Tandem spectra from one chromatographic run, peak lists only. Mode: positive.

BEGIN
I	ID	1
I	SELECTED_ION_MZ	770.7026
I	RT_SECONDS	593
   Ion m/z norm. int.
   468.405         68
   469.414        103
   470.419        100
   494.424        117
   495.432        142
   496.438        187
   497.440        127
   523.465         65
   524.466         75
   552.502         88
   553.502         70
   580.526         87
   581.531         85
   770.700        999
END

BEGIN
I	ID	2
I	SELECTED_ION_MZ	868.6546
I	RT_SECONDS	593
   Ion m/z norm. int.
   261.221        113
   521.448         51
   547.470        141
   569.453         96
   571.469        569
   573.483        999
   575.500        297
   595.468        592
   597.484        530
   599.499        121
   623.499         91
   833.697        113
   851.706        686
   865.942         58
END

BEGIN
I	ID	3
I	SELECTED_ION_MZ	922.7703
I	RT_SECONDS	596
   Ion m/z norm. int.
   467.370         34
   493.389         42
   575.498         36
   577.513        128
   603.529        173
   605.544        322
   607.562         27
   625.505         37
   737.653         26
   777.679         36
   887.806         69
   905.746         43
   905.800         49
   922.771        999
END

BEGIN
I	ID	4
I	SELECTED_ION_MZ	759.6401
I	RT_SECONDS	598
   Ion m/z norm. int.
   184.074        135
   185.077         20
   371.051          6
   372.052          6
   467.414         10
   481.434         11
   495.429          7
   503.400         19
   509.458         13
   517.418          7
   545.463          7
   573.487          5
   757.145          8
   759.640        999
END

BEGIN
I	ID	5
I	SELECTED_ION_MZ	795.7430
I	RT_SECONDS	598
   Ion m/z norm. int.
   494.427        307
   495.432        517
   496.438        873
   497.446        999
   498.448        652
   520.443        463
   521.443        976
   522.447        973
   524.468        274
   549.477        484
   550.483        554
   577.510        660
   578.508        707
   580.528        277
END

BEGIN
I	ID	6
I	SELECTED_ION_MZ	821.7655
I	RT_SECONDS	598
   Ion m/z norm. int.
   521.449        519
   522.455        715
   523.462        999
   524.465        853
   525.476        357
   546.459        373
   547.463        782
   548.466        744
   549.478        386
   550.480        356
   575.493        639
   576.497        689
   604.526        356
   804.701        474
END

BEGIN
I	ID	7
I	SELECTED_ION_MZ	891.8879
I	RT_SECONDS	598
   Ion m/z norm. int.
   575.496         56
   576.499         92
   577.511        267
   578.520        716
   579.520        999
   580.523        777
   592.492         78
   597.487         50
   603.525         62
   604.531         94
   617.505         77
   618.510        130
   823.675         62
   874.737        434
END

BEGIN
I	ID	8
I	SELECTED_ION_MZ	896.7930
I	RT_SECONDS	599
   Ion m/z norm. int.
   573.483        242
   574.487        553
   575.490        558
   577.511        166
   596.471        169
   597.480        358
   598.487        562
   599.494        798
   600.503        490
   601.506        577
   623.496        131
   624.496        191
   625.505        221
   879.731        999
END

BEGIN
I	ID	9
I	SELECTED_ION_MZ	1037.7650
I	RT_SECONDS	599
   Ion m/z norm. int.
   184.073         56
   195.036        187
   237.083        999
   849.682        108
   977.707         60
  1019.898        196
  1019.922        107
END

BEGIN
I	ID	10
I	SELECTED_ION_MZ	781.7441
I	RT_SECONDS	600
   Ion m/z norm. int.
   481.423        455
   482.428        667
   496.444        328
   507.440        568
   508.442        999
   509.452        265
   510.456        450
   521.453        356
   522.457        713
   535.470        298
   536.475        619
   538.487        268
   564.505        594
   578.521        387
END

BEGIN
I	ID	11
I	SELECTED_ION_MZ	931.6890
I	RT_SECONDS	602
   Ion m/z norm. int.
   849.692        999
   931.690        299
END

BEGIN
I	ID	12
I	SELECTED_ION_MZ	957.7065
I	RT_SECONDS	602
   Ion m/z norm. int.
   195.036        131
   875.707        999
   899.703         59
   957.706        450
END

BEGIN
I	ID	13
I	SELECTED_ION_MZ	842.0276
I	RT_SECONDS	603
   Ion m/z norm. int.
   509.454        893
   521.458        384
   523.467        314
   533.458        388
   535.469        328
   547.467        633
   551.518        328
   552.502        455
   553.517        999
   554.500        360
   554.524        387
   561.474        305
   561.496        403
   575.513        445
END

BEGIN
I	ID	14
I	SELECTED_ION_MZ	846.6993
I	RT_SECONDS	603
   Ion m/z norm. int.
   546.458        295
   547.464        525
   548.473        681
   549.479        999
   550.488        954
   551.492        940
   572.473        600
   573.478        871
   574.488        529
   575.492        694
   600.504        530
   601.508        711
   811.703        216
   829.714        959
END

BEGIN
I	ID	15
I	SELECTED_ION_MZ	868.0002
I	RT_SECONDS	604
   Ion m/z norm. int.
   523.470        999
   549.485        138
   552.510         85
   573.501         82
   578.520        153
   579.522        253
   580.531        191
   593.511        175
   594.516        247
   595.464        281
   601.515         79
   623.502        151
   850.733        161
   851.720        187
END

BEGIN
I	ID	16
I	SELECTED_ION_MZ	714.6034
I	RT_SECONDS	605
   Ion m/z norm. int.
   287.275         44
   367.333        107
   369.351        999
   385.346        113
   714.596        449
END

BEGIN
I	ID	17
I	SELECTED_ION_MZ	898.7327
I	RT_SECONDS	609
   Ion m/z norm. int.
   575.497        128
   576.504        188
   577.509        169
   597.485        160
   598.490        415
   599.496        682
   600.506        760
   601.510        981
   602.520        484
   603.524        530
   624.504        144
   625.509        224
   863.734        133
   881.747        999
END

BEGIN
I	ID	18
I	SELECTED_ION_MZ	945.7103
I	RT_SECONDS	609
   Ion m/z norm. int.
   195.036        999
   501.351        123
   547.464        134
   575.517        122
   599.496        161
   600.514        274
   623.509        164
   624.500        219
   672.495        102
   825.709        135
   863.696        600
   885.672        187
   885.711        239
   928.876        215
END

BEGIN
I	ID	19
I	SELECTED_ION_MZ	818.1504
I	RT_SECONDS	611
   Ion m/z norm. int.
   184.074        533
   518.534        608
   519.441        710
   521.466        857
   523.466        662
   545.447        999
   545.474        401
   547.467        703
   551.506        967
   573.484        293
   575.513        454
   577.508        642
   579.535        321
   800.773        409
END

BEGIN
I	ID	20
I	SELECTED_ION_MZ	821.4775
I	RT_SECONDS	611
   Ion m/z norm. int.
   521.454        459
   522.457        548
   523.468        871
   524.471        879
   547.468        949
   548.471        999
   549.484        471
   550.488        604
   575.500        803
   576.502        898
   577.516        168
   578.519        307
   604.536        204
   804.711        138
END

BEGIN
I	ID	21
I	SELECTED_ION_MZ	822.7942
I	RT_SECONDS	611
   Ion m/z norm. int.
   521.452        153
   522.459        356
   523.466        610
   524.474        859
   525.476        802
   547.470        348
   548.474        945
   549.476        999
   550.489        378
   551.493        400
   575.502        224
   576.505        743
   577.508        881
   579.523        168
END

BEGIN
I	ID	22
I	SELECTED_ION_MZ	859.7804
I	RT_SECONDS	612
   Ion m/z norm. int.
   538.487        380
   560.472        540
   561.486        581
   562.487        992
   563.499        473
   564.501        951
   574.486        350
   586.488        597
   599.501        357
   600.505        784
   601.515        376
   602.519        855
   841.817        358
   842.727        999
END

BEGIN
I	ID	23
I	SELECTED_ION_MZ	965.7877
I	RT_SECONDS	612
   Ion m/z norm. int.
    59.063         52
   429.372        294
   430.378        105
   445.368         82
   488.433        125
   503.419         22
   504.433         16
   905.689         16
   948.754         14
   965.800        999
END

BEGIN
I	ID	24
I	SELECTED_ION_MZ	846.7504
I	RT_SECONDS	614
   Ion m/z norm. int.
   263.238        120
   313.275         93
   523.471         78
   547.468        637
   549.483        773
   551.500        394
   573.482        999
   575.498        738
   577.514        155
   601.513        620
   603.529         87
   811.714        150
   829.722        437
   846.745        438
END

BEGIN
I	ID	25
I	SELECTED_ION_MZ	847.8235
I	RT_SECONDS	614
   Ion m/z norm. int.
   547.469        464
   548.472        607
   549.483        720
   550.486        889
   551.499        273
   552.505        397
   573.483        753
   574.486        999
   575.498        603
   576.501        767
   601.516        398
   602.518        657
   812.717        157
   830.726        496
END

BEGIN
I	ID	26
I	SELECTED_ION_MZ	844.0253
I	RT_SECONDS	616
   Ion m/z norm. int.
   544.541        999
   547.466        320
   548.485        722
   549.464        642
   551.526        241
   573.485        410
   573.520        246
   576.495        247
   598.498        628
   599.499        838
   601.495        420
   813.704        391
   826.781        788
   827.717        394
END

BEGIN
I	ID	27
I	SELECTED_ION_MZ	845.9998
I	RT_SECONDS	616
   Ion m/z norm. int.
   313.274         44
   547.469        220
   549.486        506
   551.501        485
   573.486        999
   575.501        392
   577.516         62
   601.517        190
   811.716         49
   829.722        157
END

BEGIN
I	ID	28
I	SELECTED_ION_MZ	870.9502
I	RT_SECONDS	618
   Ion m/z norm. int.
   261.223         72
   313.273         87
   523.469        162
   549.488        283
   551.500        251
   571.471        179
   573.483        927
   575.502        993
   577.518        131
   597.483        999
   599.502        312
   603.534         70
   625.513         84
   853.723        735
END

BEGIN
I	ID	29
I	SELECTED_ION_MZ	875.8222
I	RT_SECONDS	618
   Ion m/z norm. int.
   574.488        226
   575.495        522
   576.502        823
   577.508        999
   578.513        974
   579.523        468
   580.526        362
   600.503        449
   601.508        928
   602.511        865
   603.520         99
   604.525         98
   840.738        136
   858.750        855
END

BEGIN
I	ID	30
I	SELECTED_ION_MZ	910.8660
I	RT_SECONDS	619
   Ion m/z norm. int.
   563.498        206
   577.517        163
   589.518        999
   591.529        104
   599.497        120
   601.512        140
   611.498        266
   612.606        133
   613.514        241
   623.494        221
   625.514        293
   637.512        221
   892.845        650
   893.752        486
END

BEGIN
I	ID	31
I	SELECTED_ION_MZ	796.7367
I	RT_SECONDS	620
   Ion m/z norm. int.
   211.206         45
   239.237         65
   495.438        231
   521.797         40
   523.467        999
   524.431         44
   524.774         44
   524.968        103
   525.315         45
   551.498        884
   579.532        167
   796.732        302
END

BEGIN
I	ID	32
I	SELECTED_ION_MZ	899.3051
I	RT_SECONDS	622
   Ion m/z norm. int.
   575.500        377
   577.516        999
   578.519        553
   597.483        230
   599.500        968
   600.505        551
   601.516        987
   602.519        565
   603.532        511
   604.534        310
   625.515        754
   626.520        474
   881.754        509
   882.757        654
END

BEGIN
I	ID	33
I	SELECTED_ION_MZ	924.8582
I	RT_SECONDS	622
   Ion m/z norm. int.
   313.261        115
   575.500        697
   577.515        413
   578.517        111
   579.518         94
   599.498         97
   601.516        438
   603.531        210
   625.515        814
   627.532        755
   629.545        103
   651.531        891
   889.754        118
   907.769        999
END

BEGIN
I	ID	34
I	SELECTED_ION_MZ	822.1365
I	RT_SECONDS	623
   Ion m/z norm. int.
   521.454         44
   523.470        622
   549.485        999
   551.501        387
   577.517        562
END

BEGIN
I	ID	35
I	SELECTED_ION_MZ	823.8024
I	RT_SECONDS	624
   Ion m/z norm. int.
   239.238         41
   521.456         55
   522.459         92
   523.470        601
   524.473        755
   549.484        783
   550.488        999
   551.500        393
   552.504        573
   577.516        469
   578.519        752
   606.552         50
   806.730         76
   821.119         49
END

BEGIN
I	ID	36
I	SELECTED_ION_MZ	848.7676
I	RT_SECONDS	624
   Ion m/z norm. int.
   239.238         71
   263.238        103
   313.274         97
   547.470        129
   549.482        940
   551.498        713
   575.497        999
   576.869         72
   577.070         85
   577.511        556
   603.529        442
   831.738        195
   846.047         78
   848.760        417
END

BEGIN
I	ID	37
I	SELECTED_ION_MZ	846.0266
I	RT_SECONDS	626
   Ion m/z norm. int.
   546.555        181
   547.465        613
   547.499        163
   548.477        435
   549.482        303
   572.592        148
   573.465        278
   573.480        167
   573.510        529
   574.493        297
   575.500        999
   600.487        303
   828.718        302
   829.738        267
END

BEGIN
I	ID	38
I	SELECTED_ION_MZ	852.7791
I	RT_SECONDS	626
   Ion m/z norm. int.
   550.485         30
   551.492         75
   552.496        126
   553.504        160
   554.509        147
   555.513         87
   575.502         16
   576.501         90
   577.508        217
   578.512        313
   579.516        238
   580.526         49
   581.529         32
   852.777        999
END

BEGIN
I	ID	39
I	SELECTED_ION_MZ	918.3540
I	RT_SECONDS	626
   Ion m/z norm. int.
   612.884        197
   613.887        999
   614.894        200
   918.344        753
END

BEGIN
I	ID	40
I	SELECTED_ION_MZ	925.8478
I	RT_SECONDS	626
   Ion m/z norm. int.
   287.236         89
   577.515        186
   578.520        305
   603.531        557
   604.535        999
   623.497         88
   624.504        177
   625.515        286
   626.520        573
   627.530        102
   628.536        207
   651.528        165
   652.534        385
   908.773        666
END

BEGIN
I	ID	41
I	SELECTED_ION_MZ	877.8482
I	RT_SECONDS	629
   Ion m/z norm. int.
   575.500        142
   576.505        529
   577.509        895
   578.515        999
   579.525        794
   580.526        629
   601.516        106
   602.521        504
   603.524        943
   604.528        819
   605.541         58
   606.538         56
   860.766        296
   874.976         58
END

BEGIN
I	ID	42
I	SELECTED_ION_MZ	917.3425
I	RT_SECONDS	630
   Ion m/z norm. int.
   611.879        127
   612.884        999
   613.891        669
   614.895         78
   917.342        900
END

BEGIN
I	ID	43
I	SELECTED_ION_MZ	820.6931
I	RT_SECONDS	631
   Ion m/z norm. int.
   521.456        345
   523.472        685
   547.467        999
   549.485        452
   575.501        697
   577.514        163
   603.532         98
   818.091         45
END

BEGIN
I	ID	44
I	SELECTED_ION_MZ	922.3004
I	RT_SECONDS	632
   Ion m/z norm. int.
   337.265        427
   577.492        322
   577.520        847
   578.507        538
   601.508        855
   615.889        821
   616.907        999
   617.915        311
   625.510        559
   648.556        319
   649.514        455
   905.344        323
   905.743        477
   905.813        484
END

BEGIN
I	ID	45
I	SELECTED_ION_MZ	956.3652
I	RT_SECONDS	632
   Ion m/z norm. int.
   100.113        999
   602.510         98
   605.538        137
   613.444         99
   628.514        140
   673.497        124
   674.528        145
   762.598        198
   938.890        171
   939.864        147
   956.365        710
END

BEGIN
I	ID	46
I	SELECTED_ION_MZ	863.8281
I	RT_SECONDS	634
   Ion m/z norm. int.
   562.491        149
   563.502        475
   564.506        832
   565.518        325
   566.522        594
   575.503        288
   576.506        550
   577.517        289
   578.521        534
   589.518        495
   590.522        999
   592.537        123
   603.534        149
   604.538        351
END

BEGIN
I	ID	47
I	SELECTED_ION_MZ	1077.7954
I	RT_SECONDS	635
   Ion m/z norm. int.
   195.035        711
   217.019         33
   855.750         54
   882.737         65
   882.768        116
   883.754        791
  1017.694         39
  1077.796        999
END

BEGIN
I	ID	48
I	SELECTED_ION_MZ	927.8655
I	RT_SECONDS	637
   Ion m/z norm. int.
   287.237        111
   577.518        136
   578.520        208
   603.536        102
   604.534        180
   605.550        570
   606.552        999
   625.517        219
   626.521        435
   627.531        272
   628.536        536
   653.548        150
   654.554        330
   910.793        675
END

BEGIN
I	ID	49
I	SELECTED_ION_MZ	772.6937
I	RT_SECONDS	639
   Ion m/z norm. int.
    55.058         26
    83.089         24
   100.113        325
   184.068         15
   343.195         71
   344.199         98
   369.113         16
   369.341         16
   369.363         38
   370.345         16
   370.364         16
   772.689        999
END

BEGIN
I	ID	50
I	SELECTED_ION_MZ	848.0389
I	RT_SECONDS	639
   Ion m/z norm. int.
   548.468        248
   549.483        809
   550.474        438
   550.501        198
   551.488        273
   573.489        239
   574.487        778
   574.587        398
   575.499        999
   576.506        225
   576.525        219
   577.523        362
   602.522        172
   603.536        149
END

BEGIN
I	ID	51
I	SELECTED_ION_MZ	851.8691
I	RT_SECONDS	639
   Ion m/z norm. int.
   239.237         44
   549.486        108
   550.489        191
   551.500        625
   552.502        793
   577.515        760
   578.518        999
   579.532         70
   580.533        128
   606.552         88
   834.760         68
   849.058         46
END

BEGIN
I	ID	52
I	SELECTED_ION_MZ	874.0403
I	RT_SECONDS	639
   Ion m/z norm. int.
   573.482         97
   574.493        271
   575.497        786
   576.505        999
   577.511        522
   578.518        163
   599.503        322
   600.500        573
   600.597         86
   601.515        360
   602.527        123
   855.743        475
   856.740        334
   856.774        135
END

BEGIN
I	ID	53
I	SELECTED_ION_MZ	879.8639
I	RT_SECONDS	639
   Ion m/z norm. int.
   576.506        104
   577.513        315
   578.520        719
   579.524        999
   580.528        834
   581.540        162
   582.541        121
   603.534         85
   604.537        403
   605.540        748
   606.542        649
   862.780         85
   876.987         43
END

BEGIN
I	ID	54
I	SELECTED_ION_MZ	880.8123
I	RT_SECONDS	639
   Ion m/z norm. int.
   576.509         18
   577.511         66
   578.517        168
   579.524        297
   580.528        346
   581.532        223
   582.541         51
   583.545         28
   604.534         72
   605.539        178
   606.543        246
   607.545        176
   863.787         21
   880.809        999
END

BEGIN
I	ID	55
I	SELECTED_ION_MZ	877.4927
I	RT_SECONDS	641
   Ion m/z norm. int.
   265.252         50
   575.501        410
   576.503        486
   577.514        999
   578.517        934
   579.531        390
   580.534        458
   603.530        847
   604.534        869
   605.549         45
   606.549         72
   860.774        117
   874.987         56
END

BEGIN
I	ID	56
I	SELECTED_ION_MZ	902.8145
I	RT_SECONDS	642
   Ion m/z norm. int.
   263.237         72
   265.252         67
   339.289         65
   575.501        140
   577.516        216
   601.513        791
   603.528        999
   605.141         69
   605.543        730
   629.546        341
   867.776         69
   885.784        390
   899.920         77
   902.807        723
END

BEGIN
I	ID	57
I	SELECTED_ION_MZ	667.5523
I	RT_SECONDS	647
   Ion m/z norm. int.
   147.118         41
   161.133         46
   369.351        819
   370.354        999
END

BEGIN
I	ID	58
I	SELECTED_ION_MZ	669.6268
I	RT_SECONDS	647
   Ion m/z norm. int.
   369.351        258
   370.355        824
   371.358        999
   372.361        478
   669.624        507
END

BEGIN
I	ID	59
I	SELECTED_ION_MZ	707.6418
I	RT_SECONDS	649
   Ion m/z norm. int.
    59.063        412
   161.134         25
   184.074         56
   231.204         22
   369.350        182
   630.541         18
   707.639        999
END

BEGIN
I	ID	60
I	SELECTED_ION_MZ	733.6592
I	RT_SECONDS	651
   Ion m/z norm. int.
    59.062        999
   184.070        726
   184.092         95
   215.180        230
   369.343        100
   369.362        402
   369.373        134
   716.577        280
END

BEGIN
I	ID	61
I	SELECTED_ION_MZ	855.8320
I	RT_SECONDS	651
   Ion m/z norm. int.
   551.502         65
   552.505        320
   553.509        536
   554.511        426
   579.530         91
   580.536        490
   581.540        999
   582.544        828
END

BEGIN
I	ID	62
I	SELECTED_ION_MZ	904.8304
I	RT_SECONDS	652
   Ion m/z norm. int.
   265.253         76
   575.501         83
   577.515        365
   579.531         49
   603.529        948
   605.543        999
   606.584         51
   606.952         64
   607.158         90
   607.559        267
   631.561        404
   887.801        194
   901.928         70
   904.822        533
END

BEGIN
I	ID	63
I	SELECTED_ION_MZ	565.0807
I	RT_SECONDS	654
   Ion m/z norm. int.
   195.036        261
   310.998         48
   329.007        136
   353.043         41
   371.055        999
   565.081         90
END

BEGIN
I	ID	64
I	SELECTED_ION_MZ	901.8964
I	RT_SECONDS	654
   Ion m/z norm. int.
   577.521         56
   578.519        104
   580.532         54
   599.501         81
   600.513        170
   601.517        434
   602.519        999
   602.620        257
   603.533        296
   604.536        645
   628.536        130
   866.765         43
   884.776        289
   884.875         63
END

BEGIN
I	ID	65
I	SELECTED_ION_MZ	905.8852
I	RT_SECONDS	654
   Ion m/z norm. int.
   575.502        109
   576.506        181
   577.517        127
   578.520        220
   603.530        755
   604.534        962
   605.545        808
   606.549        999
   607.566        370
   608.565        505
   631.564        206
   632.567        391
   888.807        200
   902.931         87
END

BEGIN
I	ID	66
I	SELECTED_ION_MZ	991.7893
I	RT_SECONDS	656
   Ion m/z norm. int.
   909.779        999
   991.799        510
END

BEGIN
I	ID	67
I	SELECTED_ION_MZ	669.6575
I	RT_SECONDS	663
   Ion m/z norm. int.
   369.351        715
   370.355        999
END

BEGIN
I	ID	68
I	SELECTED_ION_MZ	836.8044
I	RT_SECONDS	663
   Ion m/z norm. int.
   537.519        515
   551.497         64
   563.535        999
   565.554         76
   577.518        173
   591.559         56
   819.780        107
END

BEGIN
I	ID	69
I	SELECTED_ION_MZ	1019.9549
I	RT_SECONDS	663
   Ion m/z norm. int.
   369.351        544
   737.689         30
   937.816        104
  1019.943        999
END

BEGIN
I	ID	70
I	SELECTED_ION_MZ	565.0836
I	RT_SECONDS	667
   Ion m/z norm. int.
   195.036        262
   310.997         53
   329.005        132
   371.053        999
   565.079        112
END

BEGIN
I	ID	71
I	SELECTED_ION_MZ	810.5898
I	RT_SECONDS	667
   Ion m/z norm. int.
   184.074        120
   369.348         16
   369.368         15
   370.365         27
   509.453         31
   523.470         34
   537.483        114
   550.499         12
   551.493         52
   551.524         25
   565.536         23
   627.519         15
   750.575        113
   810.590        999
END

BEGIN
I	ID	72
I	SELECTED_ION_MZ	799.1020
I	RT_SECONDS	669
   Ion m/z norm. int.
   217.018        541
   411.046        999
   587.061         42
   605.073        322
   799.104        169
END

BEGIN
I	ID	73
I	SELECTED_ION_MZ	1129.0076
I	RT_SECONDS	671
   Ion m/z norm. int.
   415.357         19
   549.488         24
   551.509         34
   573.484         18
   575.503        121
   577.518         67
   601.520         40
   603.528         16
   829.727        129
   831.743         75
   855.741        212
   857.758         20
  1111.986         59
  1129.004        999
END

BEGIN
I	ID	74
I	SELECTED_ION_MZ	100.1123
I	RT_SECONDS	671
   Ion m/z norm. int.
    55.057        999
    83.088        709
   100.114        561
END

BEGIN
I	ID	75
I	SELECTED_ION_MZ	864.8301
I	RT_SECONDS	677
   Ion m/z norm. int.
   563.536        189
   565.551        677
   577.516        197
   579.531         50
   591.567        999
   593.578         87
   619.597         54
   847.806        166
END

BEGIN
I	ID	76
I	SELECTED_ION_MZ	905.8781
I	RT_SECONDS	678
   Ion m/z norm. int.
   578.523         66
   603.531        352
   604.537        709
   605.547        430
   606.551        999
   607.570         60
   608.569        124
   623.496         44
   631.575         58
   632.569        128
   888.818         44
END

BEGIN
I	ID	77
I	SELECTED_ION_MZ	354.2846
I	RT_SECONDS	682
   Ion m/z norm. int.
    59.051         99
    87.047         87
   101.098         38
   103.075        415
   119.071         61
   163.128         47
   175.133        311
   195.041         29
   232.984         40
   233.992         61
   294.016         72
   319.270         30
   337.208         71
   354.284        999
END

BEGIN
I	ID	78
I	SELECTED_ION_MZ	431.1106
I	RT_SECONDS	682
   Ion m/z norm. int.
   116.968        176
   195.036        674
   237.083        999
   431.111         88
END

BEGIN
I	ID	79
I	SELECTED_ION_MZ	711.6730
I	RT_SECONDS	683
   Ion m/z norm. int.
    59.064        371
   195.033         27
   237.079         44
   369.357         18
   579.564        229
   711.668        999
END

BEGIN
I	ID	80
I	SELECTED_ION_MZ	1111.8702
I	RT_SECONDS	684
   Ion m/z norm. int.
   116.971         21
   195.036        510
   917.824         42
   965.790         25
   965.842         59
   966.850         48
   967.857         31
   986.736         42
  1044.751         31
  1093.985         35
  1095.033         55
  1111.880        999
END

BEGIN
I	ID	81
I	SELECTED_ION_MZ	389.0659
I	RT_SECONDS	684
   Ion m/z norm. int.
   116.968        284
   134.979         41
   195.036        999
   371.055        204
   389.066         60
END

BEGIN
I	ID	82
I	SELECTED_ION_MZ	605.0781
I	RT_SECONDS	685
   Ion m/z norm. int.
   217.017        999
   411.045        814
   605.071        109
END

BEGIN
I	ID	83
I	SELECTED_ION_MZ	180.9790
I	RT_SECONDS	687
   Ion m/z norm. int.
    61.066        320
    81.951        127
    90.064        100
    98.976        999
   108.077        127
   121.122        308
   122.982        330
   123.093        155
   140.002        269
   149.057         85
   149.970        171
   150.985        316
   164.132        663
   180.978        235
END

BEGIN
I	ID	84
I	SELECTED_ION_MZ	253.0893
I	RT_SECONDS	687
   Ion m/z norm. int.
    59.063        421
   116.968        738
   134.978         63
   195.036        999
   253.088        154
END

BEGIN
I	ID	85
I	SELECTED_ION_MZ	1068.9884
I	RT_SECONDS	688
   Ion m/z norm. int.
   100.113         62
   195.032         12
   786.631         29
  1008.858         11
  1068.982        999
END

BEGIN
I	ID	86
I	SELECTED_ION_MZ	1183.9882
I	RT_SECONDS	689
   Ion m/z norm. int.
   429.369        682
   445.366        220
   503.427         34
   884.765         29
  1167.043         30
  1183.980        999
END

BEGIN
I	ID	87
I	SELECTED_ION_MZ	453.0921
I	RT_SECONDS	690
   Ion m/z norm. int.
   217.017        255
   259.064        999
   453.092        304
END

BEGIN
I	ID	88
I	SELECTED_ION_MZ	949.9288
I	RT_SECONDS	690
   Ion m/z norm. int.
   549.489         97
   563.498         61
   577.518        378
   578.519        513
   606.551        130
   648.600        181
   649.606        426
   650.613        832
   675.628        337
   676.625        999
   677.641         99
   678.642        146
   690.637        110
   704.662        113
END

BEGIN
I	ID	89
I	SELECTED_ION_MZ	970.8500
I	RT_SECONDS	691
   Ion m/z norm. int.
   577.524         27
   601.514         19
   603.530         32
   649.594         59
   671.615        427
   673.645        104
   697.606         23
   953.880         60
   970.859        999
END

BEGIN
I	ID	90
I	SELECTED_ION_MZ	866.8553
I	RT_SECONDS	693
   Ion m/z norm. int.
   551.507         79
   565.556        276
   579.532        132
   593.582        999
   621.620        222
   806.575         45
   808.579         41
   849.796         42
   849.823         82
END

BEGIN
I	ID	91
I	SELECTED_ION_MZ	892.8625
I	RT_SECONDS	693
   Ion m/z norm. int.
   549.484         67
   577.520        139
   591.562        195
   593.582        762
   605.553         74
   619.599        999
   621.613        235
   647.630        219
   827.671         50
   857.702         62
   875.842        219
END

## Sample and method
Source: Homo sapiens
Treatment: electroconvulsive therapy
Material: blood plasma
Clinical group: treatment-resistant depression
Method: QTOF positive mode
Time: about 3 weeks, before tenth ECT
Study: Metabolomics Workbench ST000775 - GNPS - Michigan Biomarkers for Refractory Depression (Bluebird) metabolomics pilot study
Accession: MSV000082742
